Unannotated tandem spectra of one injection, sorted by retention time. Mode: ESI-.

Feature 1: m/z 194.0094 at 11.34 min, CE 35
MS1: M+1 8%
# Peak m/z	I
65.997	100.0
102.008	44.6
142.003	3.0
166.014	3.2
194.009	73.1

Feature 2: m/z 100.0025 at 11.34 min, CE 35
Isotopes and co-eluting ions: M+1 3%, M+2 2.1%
# Peak m/z	I
56.994	3.8
58.028	2.7
60.992	2.4
72.992	64.7
82.028	2.7
100.003	100.0

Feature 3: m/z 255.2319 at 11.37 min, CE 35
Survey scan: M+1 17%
# Peak m/z	I
255.232	100.0
255.287	0.6

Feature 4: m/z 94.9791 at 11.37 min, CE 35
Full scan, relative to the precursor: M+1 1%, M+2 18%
# Peak m/z	I
76.969	100.0
94.979	63.3

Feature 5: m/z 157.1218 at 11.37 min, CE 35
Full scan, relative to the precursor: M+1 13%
# Peak m/z	I
83.012	2.1
87.043	1.3
90.970	6.4
102.008	38.0
113.059	8.3
113.096	2.6
130.003	10.3
139.075	1.2
157.122	100.0

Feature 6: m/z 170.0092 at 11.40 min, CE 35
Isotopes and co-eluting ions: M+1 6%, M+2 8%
# Peak m/z	I
58.028	6.8
59.012	6.1
65.997	42.8
83.023	8.5
83.049	5.1
84.008	6.1
89.013	15.4
90.008	8.6
96.959	18.8
99.080	5.9
100.002	10.4
100.987	20.0
102.009	9.6
106.065	8.6
109.064	8.8
111.080	9.0
116.024	8.5
118.003	42.0
118.067	4.7
125.096	5.6
126.000	6.2
126.099	16.4
126.904	9.3
127.013	7.2
127.075	53.5
127.111	15.3
127.997	7.7
142.122	21.0
142.964	34.7
143.007	6.1
144.019	100.0
152.107	8.2
153.091	24.2
170.010	41.6

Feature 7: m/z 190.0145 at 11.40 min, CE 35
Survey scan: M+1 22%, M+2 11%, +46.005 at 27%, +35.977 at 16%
# Peak m/z	I
65.013	0.7
65.997	1.6
85.028	1.5
87.007	1.3
96.097	0.5
102.094	0.5
111.007	2.4
114.008	1.8
120.019	1.5
121.002	0.7
136.014	1.3
136.997	1.5
141.937	0.5
149.961	0.6
164.009	0.8
190.014	100.0

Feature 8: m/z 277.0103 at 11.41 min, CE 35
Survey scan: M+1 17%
# Peak m/z	I
190.014	3.5
206.010	100.0
207.013	8.2
277.010	12.5

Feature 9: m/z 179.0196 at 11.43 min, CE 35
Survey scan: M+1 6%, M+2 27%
# Peak m/z	I
65.013	100.0
65.997	52.7
87.007	4.1
93.008	5.2
108.019	20.2
109.003	82.6
136.014	49.4
152.008	6.1
161.044	3.2
161.993	4.2
179.022	9.5

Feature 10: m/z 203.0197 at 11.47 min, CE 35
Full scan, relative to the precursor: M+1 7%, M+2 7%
# Peak m/z	I
77.013	25.2
89.013	3.2
105.008	11.4
121.003	30.0
133.003	34.1
148.014	3.9
148.998	21.6
160.014	4.5
176.009	100.0

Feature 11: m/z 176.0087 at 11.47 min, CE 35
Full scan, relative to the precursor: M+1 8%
# Peak m/z	I
65.997	4.6
77.013	46.7
90.008	4.0
105.008	5.9
121.003	77.3
122.006	2.6
133.003	5.0
148.998	26.4
149.982	3.7
176.009	100.0

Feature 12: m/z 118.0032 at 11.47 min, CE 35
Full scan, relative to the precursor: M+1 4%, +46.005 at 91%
# Peak m/z	I
59.012	1.2
65.997	7.8
72.007	1.4
73.028	1.0
74.023	1.2
74.031	1.9
94.992	0.8
106.856	0.9
118.003	100.0

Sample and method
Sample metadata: blank or medium control
Accession: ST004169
